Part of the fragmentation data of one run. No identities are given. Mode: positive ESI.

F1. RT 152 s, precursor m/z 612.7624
[215.1134,100],
[243.1120,74],
[442.1578,71],
[393.1655,33],
[442.6591,23],
[244.1120,13],
[342.1900,12],
[225.0992,12],
[216.1174,11],
[304.1443,10],
[393.6642,10],
[443.1564,9],
[197.1016,9],
[72.0296,9]

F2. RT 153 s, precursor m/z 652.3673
[314.1556,100],
[217.0929,32],
[634.3575,20],
[339.1891,19],
[652.3672,17],
[315.1577,15],
[322.1601,14],
[208.0814,13],
[209.0665,9],
[321.1790,8],
[635.3602,8],
[244.1064,6],
[226.0950,6],
[276.1502,5]

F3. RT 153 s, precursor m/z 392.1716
[245.0911,100],
[120.0407,68],
[70.0133,40],
[181.0672,27],
[209.0655,17],
[246.0944,13],
[263.1178,13],
[110.0296,11],
[166.0542,10],
[279.1161,10],
[121.0447,7],
[199.0794,7],
[103.0101,6],
[83.9957,6]

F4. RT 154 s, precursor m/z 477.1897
[378.1167,100],
[477.1903,56],
[379.1186,19],
[249.0629,12],
[231.0495,10],
[181.0677,8],
[394.0833,7],
[102.0116,6],
[183.0827,6],
[332.1089,6],
[348.0743,6],
[209.0660,5],
[360.1017,5],
[217.0572,5]

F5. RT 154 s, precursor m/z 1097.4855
[611.2419,100],
[740.2887,92],
[868.3503,73],
[741.2820,61],
[612.2286,56],
[357.2008,55],
[869.3394,52],
[229.1307,51],
[500.2057,42],
[483.1775,36],
[501.1915,36],
[369.1288,35],
[851.3265,32],
[386.1563,27]

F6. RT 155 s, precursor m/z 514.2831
[284.1057,100],
[155.0476,63],
[256.1083,18],
[514.2846,18],
[397.1984,16],
[369.2013,15],
[285.1089,13],
[127.0470,11],
[215.1135,10],
[415.2096,10],
[70.0130,8],
[86.0490,8],
[243.1107,8],
[231.1463,7]

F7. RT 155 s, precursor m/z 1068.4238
[727.2221,100],
[629.2421,44],
[1068.4209,31],
[728.2234,24],
[585.3225,19],
[630.2452,12],
[970.4366,9],
[826.2946,9],
[729.2258,8],
[586.3256,7],
[580.1633,7],
[353.1332,7],
[229.1325,5],
[971.4382,5]

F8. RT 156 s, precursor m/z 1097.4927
[741.2766,100],
[740.2866,77],
[612.2302,73],
[611.2437,73],
[357.2002,71],
[869.3375,65],
[229.1303,54],
[868.3522,46],
[501.1876,44],
[484.1645,38],
[742.2808,37],
[369.1279,36],
[483.1779,35],
[870.3430,34]

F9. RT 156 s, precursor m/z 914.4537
[914.4550,100],
[698.3381,94],
[585.2511,44],
[699.3410,31],
[670.3419,24],
[586.2554,13],
[671.3472,12],
[680.3307,12],
[355.1479,10],
[217.0923,9],
[456.2022,8],
[700.3458,8],
[567.2364,8],
[438.1892,7]

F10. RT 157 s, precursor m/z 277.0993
[120.0405,100],
[83.9964,23],
[166.0536,10],
[121.0439,8],
[103.0103,6],
[186.0625,4],
[98.9297,4]

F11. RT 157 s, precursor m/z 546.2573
[340.1198,100],
[217.1118,60],
[209.0662,55],
[199.0798,45],
[181.0673,42],
[104.0092,41],
[201.0782,31],
[229.0779,27],
[227.0780,27],
[341.1240,26],
[86.0489,25],
[358.1317,23],
[70.0123,22],
[189.0943,22]

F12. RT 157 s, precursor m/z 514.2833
[284.1057,100],
[155.0477,72],
[415.2122,21],
[514.2858,20],
[256.1082,17],
[397.1993,16],
[369.2014,14],
[285.1072,12],
[127.0480,10],
[197.1008,10],
[215.1130,9],
[243.1121,9],
[187.0436,9],
[70.0135,8]

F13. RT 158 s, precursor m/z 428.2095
[269.0879,100],
[380.1608,89],
[217.0936,85],
[110.0293,68],
[397.1559,67],
[302.1297,49],
[70.0128,48],
[266.1037,44],
[380.6590,43],
[101.0260,38],
[363.1661,37],
[314.1554,35],
[83.9964,35],
[235.0987,34]

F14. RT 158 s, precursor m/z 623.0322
[623.0327,100],
[540.0023,84],
[477.9842,34],
[558.0135,33],
[475.9882,18],
[393.9609,17],
[455.9810,15],
[415.9627,11],
[413.9667,11],
[541.0069,10],
[331.9390,9],
[351.9460,7],
[213.0618,5],
[289.9253,5]

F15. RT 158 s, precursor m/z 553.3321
[244.1073,100],
[211.1183,27],
[147.0410,19],
[183.1193,16],
[245.1103,13],
[553.3328,10],
[227.0784,6],
[70.0130,5],
[212.1215,4],
[310.1976,4],
[197.1010,4],
[130.0111,3],
[343.1844,3]

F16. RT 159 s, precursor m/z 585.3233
[227.0791,100],
[473.2197,87],
[226.0948,74],
[356.1338,57],
[199.0805,52],
[340.1744,38],
[585.3268,33],
[183.1193,33],
[229.0932,29],
[211.1187,27],
[486.2489,26],
[469.2241,25],
[197.0996,24],
[70.0129,23]

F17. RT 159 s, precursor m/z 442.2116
[203.0759,100],
[110.0291,83],
[245.0550,73],
[217.0567,68],
[116.0294,49],
[102.0109,42],
[129.0639,41],
[86.0483,39],
[140.0337,38],
[235.0942,37],
[83.9964,35],
[185.0633,33],
[227.0423,32],
[253.1077,30]

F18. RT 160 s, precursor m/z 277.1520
[120.0402,100],
[166.0544,29],
[211.1177,27],
[83.9959,25],
[70.0125,22],
[183.1201,18],
[130.0111,17],
[244.1057,13],
[169.1010,12],
[98.9306,11],
[86.0491,11],
[121.0440,11],
[231.0903,10],
[147.0401,8]

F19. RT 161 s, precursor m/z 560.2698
[245.0915,100],
[169.0654,37],
[141.0660,24],
[120.0407,13],
[246.0945,12],
[560.2702,12],
[392.1708,9],
[316.1498,9],
[217.1084,8],
[70.0129,7],
[298.1370,4],
[170.0688,3],
[489.2301,3]

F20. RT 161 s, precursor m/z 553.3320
[244.1067,100],
[211.1178,28],
[147.0407,17],
[183.1197,17],
[245.1102,13],
[553.3314,8],
[70.0130,7],
[310.1959,4],
[212.1209,4],
[227.0764,4],
[130.0106,4],
[197.1013,3],
[86.0485,3],
[292.1840,3]

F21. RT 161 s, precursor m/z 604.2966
[261.1030,100],
[326.1559,95],
[197.1011,77],
[233.1036,67],
[227.0780,62],
[489.2300,58],
[604.2929,50],
[136.0380,46],
[441.2270,40],
[169.1018,39],
[360.1786,36],
[245.0897,29],
[229.0953,26],
[70.0136,26]

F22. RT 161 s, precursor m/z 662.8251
[203.0760,100],
[662.8230,85],
[110.0287,56],
[231.0747,52],
[230.0889,44],
[86.0481,39],
[245.0555,36],
[253.1126,32],
[346.1137,30],
[245.0930,24],
[661.3090,24],
[201.0968,23],
[475.1588,23],
[197.1005,22]

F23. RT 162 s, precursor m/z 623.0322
[623.0318,100],
[540.0032,84],
[477.9831,31],
[558.0131,29],
[393.9600,18],
[475.9877,17],
[455.9810,14],
[413.9682,13],
[415.9641,11],
[331.9384,10],
[541.0048,7],
[351.9473,7],
[457.9740,5],
[289.9263,5]

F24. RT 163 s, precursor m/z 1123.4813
[1123.4810,100],
[1074.4908,23],
[560.2677,22],
[1073.9875,21],
[1074.9923,16],
[457.2605,15],
[253.1080,15],
[609.3337,12],
[230.0901,10],
[561.2675,10],
[1065.9567,7],
[793.2449,7],
[245.0924,6],
[979.5250,6]

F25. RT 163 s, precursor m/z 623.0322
[623.0320,100],
[540.0033,89],
[477.9832,35],
[558.0149,27],
[475.9869,19],
[393.9596,15],
[455.9811,15],
[415.9629,11],
[413.9679,9],
[331.9396,7],
[541.0050,7],
[351.9469,6],
[457.9772,5],
[353.9424,5]

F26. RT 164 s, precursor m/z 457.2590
[181.0671,100],
[209.0658,72],
[169.1019,54],
[199.0800,47],
[70.0132,32],
[231.1465,23],
[197.1006,23],
[227.0787,17],
[328.2085,17],
[72.0293,14],
[182.0700,12],
[280.1471,12],
[210.0695,9],
[102.0108,9]

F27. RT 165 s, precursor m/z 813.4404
[528.2993,100],
[312.1760,91],
[597.3227,53],
[217.0927,50],
[318.1511,46],
[529.3024,32],
[211.1182,29],
[813.4416,22],
[313.1792,20],
[294.1629,18],
[183.1197,18],
[598.3270,18],
[230.0899,13],
[383.1834,13]

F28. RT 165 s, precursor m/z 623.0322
[623.0314,100],
[540.0031,82],
[558.0140,36],
[477.9836,31],
[475.9886,21],
[393.9598,16],
[455.9801,15],
[415.9640,13],
[413.9674,12],
[331.9393,9],
[541.0081,9],
[351.9449,8],
[457.9757,5],
[353.9429,5]

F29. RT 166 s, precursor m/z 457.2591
[181.0667,100],
[209.0657,81],
[169.1020,65],
[199.0807,51],
[70.0130,36],
[197.1002,30],
[231.1474,23],
[227.0787,20],
[72.0291,15],
[328.2086,15],
[182.0705,13],
[280.1462,12],
[83.9962,12],
[102.0112,11]

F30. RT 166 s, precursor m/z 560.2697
[245.0914,100],
[169.0653,41],
[141.0661,27],
[120.0408,14],
[246.0956,14],
[560.2706,10],
[392.1712,10],
[70.0128,9],
[217.1075,8],
[229.1323,7],
[316.1497,7],
[298.1360,5],
[170.0688,3],
[263.1192,3]

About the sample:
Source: Pseudomonas fluorescens
MS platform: impact HD
Medium: DSMZ medium 830
Strain: DSM 106121
Extract: water
Setting: growth temperature 30 C
Study: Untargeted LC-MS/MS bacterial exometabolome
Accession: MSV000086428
